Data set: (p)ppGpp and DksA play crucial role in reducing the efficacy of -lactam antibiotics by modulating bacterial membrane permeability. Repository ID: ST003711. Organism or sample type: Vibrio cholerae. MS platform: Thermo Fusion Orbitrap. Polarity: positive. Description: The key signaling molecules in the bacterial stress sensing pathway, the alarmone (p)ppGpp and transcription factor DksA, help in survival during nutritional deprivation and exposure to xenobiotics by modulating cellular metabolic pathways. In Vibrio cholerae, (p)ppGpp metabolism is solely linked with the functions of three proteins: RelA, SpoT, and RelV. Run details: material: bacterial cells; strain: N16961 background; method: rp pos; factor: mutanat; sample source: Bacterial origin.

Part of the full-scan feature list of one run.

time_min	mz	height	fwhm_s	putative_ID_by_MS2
9.97	296.2221	1.2e5	9
9.97	301.1772	1.2e5	7
9.97	251.1644	1.1e5	7	C15H23O3+
9.97	523.4721	1.0e5	52
9.97	717.4679	6.3e4	57
9.97	369.7497	4.8e4	48
9.97	287.2006	4.4e4	7
10.00	716.5228	3.4e6	46	PE 34:2, C39H74NO8P [M+H]+
10.00	738.5044	3.8e5	41	C39H74NO8P [M+Na]+
10.00	741.4679	8.0e4	55
10.00	719.4864	6.3e4	52
10.00	134.0812	4.7e4	183
10.00	299.1616	4.5e4	9
10.00	378.2402	4.5e4	44
10.00	291.1957	3.7e4	11
10.03	235.1693	5.4e5	7
10.03	277.1799	2.4e5	7	C17H25O3+
10.03	326.3782	1.1e5	7	C22H48N [M]+
10.03	547.4721	1.0e5	61	C35H63O4+
10.03	413.3239	4.1e4	7
10.03	457.3499	3.9e4	9
10.03	369.2976	3.7e4	9
10.03	381.2612	3.6e4	7
10.06	193.1587	3.2e5	12	C13H21O+
10.06	215.1406	1.2e5	12
10.06	330.3367	6.4e4	7
10.09	249.1850	1.3e5	7
10.09	634.4441	9.5e4	32	PE 28:1, C33H64NO8P [M+H]+
10.09	424.2459	5.8e4	9
10.09	219.1743	4.3e4	21
10.12	743.4833	3.7e5	62	C38H73O10P [M+Na]+
10.12	721.5013	2.5e5	57	C38H73O10P [M+H]+
10.12	337.2349	1.5e5	7
10.12	284.3312	9.6e4	7
10.12	332.2796	7.1e4	7
10.12	728.4835	6.0e4	23
10.12	548.4755	4.0e4	71
10.12	163.1118	3.6e4	23
10.15	706.5016	4.8e5	25	C37H73NO9P+
10.15	200.2009	4.4e5	7
10.15	298.3105	1.9e5	11
10.15	298.2741	1.4e5	5	C18H36NO2+
10.15	281.1722	4.8e4	18
10.15	522.6484	3.6e4	9
10.18	242.2843	4.0e5	7	C16H36N+
10.18	304.2999	3.7e5	11
10.18	299.3059	5.9e4	11
10.18	402.3579	4.3e4	7
10.18	412.3786	3.7e4	14
10.21	267.1720	1.5e5	7
10.21	300.2897	9.7e4	7
10.21	265.1773	5.6e4	7
10.21	388.3422	4.4e4	9
10.24	301.1411	2.0e6	7
10.24	279.1591	1.7e6	7
10.24	162.0761	3.4e5	180	C6H12NO4+
10.24	149.0233	2.3e5	7
10.24	311.1263	2.1e5	9
10.24	205.0859	1.7e5	7	C12H13O3+
10.24	722.5048	1.1e5	87
10.24	74.0966	1.0e5	155
10.24	324.2169	6.4e4	7
10.24	337.1356	6.2e4	7
10.24	978.6441	4.8e4	7
10.24	163.0390	4.5e4	7
10.27	738.5276	2.3e5	39	PG 32:1, C38H73O10P [M+NH4]+
10.27	688.4912	2.1e5	43
10.27	449.3867	6.9e4	9
10.27	736.5127	4.7e4	48
10.30	371.3268	4.7e5	7	Myristamidopropyl betaine, C21H43N2O3 [M]+
10.30	272.2220	2.3e5	7
10.30	293.2084	6.0e4	7
10.30	271.2267	5.7e4	9
10.33	270.2792	1.9e5	7	C17H36NO+
10.33	256.2999	6.4e4	7
10.33	228.1958	4.8e4	9
10.36	321.1495	1.3e5	11
10.36	343.1314	1.2e5	11
10.36	271.1694	1.1e5	5	C18H23O2+
10.36	465.3894	1.1e5	9
10.39	426.2616	6.2e5	7
10.39	680.4861	2.2e5	18
10.39	448.2436	4.7e4	5
10.39	285.2424	4.2e4	18
10.41	316.3092	4.9e5	16
10.41	466.5347	4.9e4	27
10.41	312.3261	4.4e4	9
10.44	712.4887	5.0e5	52	C37H72NO8P [M+Na]+
10.44	472.3633	1.6e5	5
10.44	720.5445	1.2e5	52
10.44	704.4861	9.9e4	14
10.44	740.5197	8.1e4	59
10.44	522.5973	6.6e4	48
10.44	221.1900	4.5e4	9
10.44	427.3782	4.1e4	20
10.47	692.5129	6.0e5	36
10.47	364.7306	1.9e5	39
10.47	315.1566	1.4e5	7
10.47	293.1748	1.2e5	7
10.47	356.7418	8.3e4	39
10.47	372.7167	6.2e4	41
10.47	378.7466	3.6e4	48
10.50	270.3155	7.4e5	5	C18H40N+
10.50	205.1587	3.6e5	7	C14H21O+
10.50	123.0805	6.9e4	7
10.50	284.3312	5.0e4	7
10.53	452.2773	3.2e6	7	LPE 16:1, C21H42NO7P [M+H]+
10.53	384.3473	2.3e6	11	C23H46NO3+
10.53	406.3293	8.3e5	11	C23H45NNaO3+
10.53	338.3418	7.5e5	11	C22H44NO+
10.53	474.2591	2.3e5	5	C21H42NO7P [M+Na]+
10.53	545.4162	6.1e4	11
10.53	789.6688	5.2e4	7
10.53	281.2476	4.8e4	9
10.53	513.6432	4.6e4	9
10.53	429.4051	4.2e4	11
10.56	486.3789	2.2e5	5	C27H52NO6+
10.56	321.2399	5.7e4	11
10.56	447.3468	3.6e4	18
10.59	286.3105	9.8e4	7
10.59	685.4357	4.3e4	16
10.62	690.5071	7.2e6	37
10.62	718.5384	1.2e6	48	PE 34:1, C39H76NO8P [M+H]+
10.62	309.2037	3.0e5	7
10.62	357.1472	1.5e5	12
10.62	770.5025	8.4e4	75
10.62	287.2217	6.2e4	9
10.62	304.2483	5.6e4	7
10.62	472.3972	5.0e4	11
10.62	553.3897	4.3e4	14
10.65	284.2948	4.5e5	7
10.65	335.1652	2.2e5	12
10.65	311.2582	1.3e5	14	C19H35O3+
10.65	483.2719	1.1e5	7	C22H43O9P [M+H]+
10.65	505.2537	9.2e4	7
10.65	676.4916	9.0e4	23
10.65	465.2613	6.6e4	7
10.65	531.4079	5.6e4	18
10.65	431.1550	4.5e4	12
10.68	293.2087	1.8e5	7
10.68	259.2057	1.2e5	9
10.68	355.2150	9.1e4	7
10.68	377.1969	4.2e4	7
10.71	764.5435	1.5e5	59	PG 34:2, C40H75O10P [M+NH4]+
10.71	664.4920	1.3e5	16
10.71	329.1724	4.0e4	7
10.71	307.1905	3.9e4	7
10.71	438.5035	3.8e4	16
10.74	744.5536	3.7e5	45
10.74	575.5034	2.8e5	75
10.74	769.4990	1.9e5	75	C40H75O10P [M+Na]+
10.74	747.5170	1.6e5	75	C40H76O10P+
10.74	228.2322	8.9e4	7
10.74	663.4540	8.2e4	34
10.77	399.3583	3.1e5	5
10.77	364.2613	2.5e5	5
10.77	321.2400	7.9e4	11
10.77	421.2232	6.8e4	7
10.77	319.2844	6.6e4	9
10.77	371.2584	6.2e4	9
10.77	698.4991	3.9e4	16
10.80	299.2581	9.0e4	11	C18H35O3+
10.80	313.2738	5.5e4	25
10.80	303.2320	4.6e4	11
10.83	502.3165	3.7e5	5	C29H44NO6+
10.83	507.2718	1.9e5	9
10.83	485.2899	1.8e5	7
10.83	647.4647	8.6e4	45
10.83	283.2632	8.6e4	12
10.83	714.5054	7.0e4	21
10.83	465.2495	6.3e4	9
10.83	323.2557	4.4e4	9
10.86	692.5230	1.0e6	21	PE 32:0, C37H74NO8P [M+H]+
10.86	684.4575	3.5e5	14
10.86	366.3732	6.8e4	12
10.86	577.5203	5.6e4	82
10.86	200.2009	4.9e4	7
10.89	662.4758	6.7e6	16
10.89	350.7150	1.6e5	14
10.89	463.3029	9.7e4	9
10.89	551.3554	7.6e4	9
10.89	419.2768	6.9e4	7
10.89	328.2846	6.9e4	9
10.89	502.3739	6.6e4	9
10.89	639.4081	6.5e4	9
10.89	458.3477	5.6e4	9
10.89	766.5325	4.6e4	11
10.89	727.4605	4.4e4	9
10.89	282.2792	3.8e4	9
10.92	590.4264	9.7e4	9	C31H60NO9+
10.92	634.4526	8.9e4	9
10.92	507.3292	8.5e4	9
10.92	546.4001	8.1e4	9
10.92	595.3818	7.8e4	9
10.92	678.4790	6.9e4	9
10.92	342.7262	6.9e4	14
10.92	683.4340	5.0e4	9
10.95	261.2214	5.3e4	29
10.98	349.1808	1.8e5	14
10.98	694.5294	1.0e5	25
10.98	310.3105	1.0e5	12
10.98	371.1627	9.7e4	14
10.98	584.5251	7.9e4	32
10.98	589.4805	7.0e4	39
11.01	730.5380	1.0e6	25	PE 35:2, C40H76NO8P [M+H]+
11.01	256.2635	6.8e5	9
11.01	556.4418	1.7e5	9
11.01	468.3895	1.6e5	9
11.01	473.3449	1.6e5	9
11.01	517.3711	1.5e5	9
11.01	704.5225	1.3e5	55	PE 33:1, C38H74NO8P [M+H]+
11.01	429.3187	1.2e5	9
11.01	428.3371	1.1e5	7
11.01	451.3630	7.7e4	7
11.01	424.3633	7.7e4	9
11.01	644.4943	7.6e4	7
11.01	385.2925	5.1e4	11
11.01	688.5204	5.0e4	7
11.01	752.5202	5.0e4	25
11.01	539.4153	5.0e4	7
11.01	450.3190	4.3e4	5
11.01	407.3372	4.0e4	7
11.01	693.4768	4.0e4	7
11.01	610.5406	3.6e4	69
11.04	480.3085	2.9e5	7	LPE 18:1, C23H46NO7P [M+H]+
11.04	512.4157	1.8e5	9	C26H58NO8+
11.04	496.3398	1.7e5	7	LPC 16:0, C24H50NO7P [M+H]+
11.04	600.4682	1.1e5	9
11.04	561.3973	1.1e5	9
11.04	605.4234	8.7e4	9
11.04	336.3262	7.2e4	7
11.04	495.3891	5.8e4	7
11.04	649.4497	5.5e4	7
11.07	454.2930	3.1e6	7	LPE 16:0, C21H44NO7P [M+H]+
11.07	381.2976	4.4e4	7
11.10	338.3420	6.5e6	9	C22H44NO+
11.10	360.3239	6.9e5	9
11.10	675.6761	1.6e5	7	C44H87N2O2+
11.10	416.3559	1.2e5	9
11.10	352.3211	5.2e4	7
11.13	284.2949	5.9e5	20	C18H38NO+
11.13	537.3948	2.7e5	53
11.16	385.2929	8.2e4	7
11.16	341.2666	7.9e4	7
11.16	380.3372	4.6e4	9
11.16	363.3110	4.4e4	9
11.16	319.2847	4.0e4	7
11.19	690.3349	1.8e5	9
11.19	690.2816	1.3e5	7
11.19	690.7237	1.2e5	14
11.19	689.4945	3.9e4	7
11.22	480.3094	1.2e6	7	LPE 18:1, C23H46NO7P [M+H]+
11.22	636.4601	9.5e5	16	PE 28:0, C33H66NO8P [M+H]+
11.22	660.4605	3.7e5	11	PE 30:2, C35H66NO8P [M+H]+
11.25	712.4888	6.7e5	23
11.25	709.4805	1.4e5	20
11.28	690.5073	1.8e7	21
11.28	356.7419	1.7e5	21
11.28	372.7168	6.9e4	23
11.28	701.4923	4.9e4	18
11.28	717.4677	4.5e4	16
11.28	678.4716	3.6e4	12
11.31	364.7308	4.3e5	27
11.34	482.4052	2.2e5	11	C25H56NO7+
11.34	526.4314	2.2e5	11
11.34	443.3344	2.1e5	11
11.34	487.3606	2.1e5	11
11.34	570.4577	1.7e5	11	C29H64NO9+
11.34	531.3868	1.6e5	11
11.34	438.3790	1.4e5	9
11.34	575.4130	1.3e5	11
11.34	614.4841	1.1e5	11
11.34	465.3787	1.0e5	11
11.34	399.3082	9.7e4	9
11.34	619.4391	8.9e4	11
11.34	509.4049	8.0e4	11
11.34	658.5107	6.7e4	11
11.34	421.3525	6.5e4	11
11.34	394.3529	5.6e4	9
11.34	553.4311	5.2e4	11
11.34	377.3262	5.2e4	9
11.34	702.5352	4.3e4	9
11.34	496.3845	3.8e4	7
11.34	597.4577	3.7e4	11
11.37	427.3895	1.4e5	5
11.37	485.2875	8.4e4	9
11.37	467.2769	6.1e4	9
11.37	507.2696	4.0e4	9
11.37	413.2874	3.9e4	5
11.37	291.1956	3.7e4	7
11.40	625.5515	2.6e5	14
11.40	356.3524	1.7e5	9	C22H46NO2+
11.40	363.1965	7.6e4	18
11.40	410.4721	5.7e4	11
11.40	378.3346	4.0e4	7
11.42	256.2635	4.7e5	7	Palmitamide, C16H33NO [M+H]+
11.42	101.0962	1.5e5	82
11.42	706.5016	1.0e5	14
11.45	662.4757	3.3e6	14
11.45	532.4395	3.1e5	52
11.45	515.4130	2.3e5	50
11.45	684.4578	1.2e5	14
11.48	732.5171	1.7e5	16	C39H75NO9P+
11.48	350.7150	1.0e5	13
11.48	522.5973	8.2e4	27
11.48	722.4877	5.8e4	30
11.48	746.5697	5.7e4	52
11.48	385.1785	3.8e4	16
11.48	494.3242	3.6e4	5
11.51	259.2057	9.9e4	14	C18H27O+
11.51	336.3261	6.4e4	9
11.54	720.5453	5.1e4	30
11.57	738.5275	2.1e5	30	C38H73O10P [M+NH4]+
11.57	511.3032	4.3e4	9
11.60	716.5228	1.1e7	25	PE 34:2, C39H74NO8P [M+H]+
11.60	550.4912	2.2e5	43
11.60	547.4582	8.9e4	9
11.60	552.4135	7.9e4	9
11.60	623.5360	4.7e4	16
11.60	530.4316	4.4e4	9
11.63	228.2322	2.2e5	7	C14H30NO+
11.63	339.1843	5.1e4	7
11.63	591.4961	4.9e4	30
11.63	504.8507	4.9e4	7
11.63	727.5074	3.6e4	21
11.66	369.7497	1.6e5	25
11.66	385.7246	6.0e4	23
11.69	391.2844	6.4e5	11
11.69	413.2663	3.8e5	11
11.69	282.2792	2.4e5	7
11.69	353.2663	1.5e5	7
11.69	331.2844	3.9e4	7
11.69	304.2612	3.6e4	7
11.72	377.7385	8.9e5	23
11.72	738.5043	6.2e5	25	C39H74NO8P [M+Na]+
11.72	549.4878	5.8e5	41	C35H66O5 [M+H-H2O]+
11.72	743.4832	3.4e5	32	C38H73O10P [M+Na]+
11.72	721.5012	2.6e5	34	C38H73O10P [M+H]+
11.72	735.4958	2.2e5	18
11.72	586.5407	4.5e4	28
11.72	678.5067	4.5e4	23
11.72	715.4525	3.6e4	27
11.75	87.0806	1.1e5	105	C5H11O+
11.75	270.2792	8.6e4	12	C17H36NO+
11.75	737.9851	5.1e4	21
11.75	584.4734	4.1e4	9
11.78	521.4565	6.8e4	32
11.78	496.4209	5.6e4	11
11.78	540.4471	5.3e4	11
11.78	545.4025	5.0e4	9
11.78	673.4805	4.6e4	36
11.78	800.4749	4.6e4	21
11.78	551.4938	4.5e4	36
11.78	589.4287	3.6e4	7
11.78	413.3239	3.6e4	11
11.81	759.4475	1.0e5	23
11.81	457.3500	8.2e4	11
11.81	501.3762	5.5e4	11
11.81	452.3946	4.5e4	11
11.84	378.7467	4.5e4	23
11.84	760.4859	3.6e4	20
11.90	166.9849	5.0e4	173
11.90	162.9737	3.8e4	32
11.93	116.9861	1.1e6	46
11.93	149.0122	4.7e5	43
11.93	371.3157	5.0e4	23
11.93	398.2415	4.2e4	11
11.93	393.2976	4.2e4	16
11.96	84.9599	4.2e5	48
11.96	162.9914	8.8e4	20
11.99	134.9966	4.7e5	46
11.99	133.0347	2.2e5	84
11.99	102.9704	1.2e5	44
11.99	120.9809	4.2e4	51
11.99	441.2977	4.1e4	64
11.99	172.9787	3.9e4	18
12.02	101.0085	4.8e4	76
12.05	301.1687	1.4e5	43
12.05	140.9525	6.7e4	32
12.08	297.2401	4.0e5	76	C16H34NaO3+
12.08	162.9914	8.2e4	11
12.08	148.9758	3.6e4	34
12.08	142.9494	3.6e4	39
12.11	283.2244	2.1e5	74	C15H32NaO3+
12.11	136.0734	6.7e4	94
12.11	184.0581	3.9e4	37
12.14	221.1536	4.7e4	12
12.17	298.2433	7.2e4	71
12.22	162.9914	7.2e4	16
12.28	127.0347	8.5e4	37
12.28	155.0295	7.7e4	35
12.31	149.0026	1.5e5	11
12.49	162.9914	4.6e4	28
12.52	181.0287	5.3e4	55
12.61	153.0339	7.2e4	62
12.73	125.0390	1.9e5	69
12.79	167.0131	8.4e4	75
13.17	73.0650	4.0e4	97
13.94	73.0650	5.1e4	46
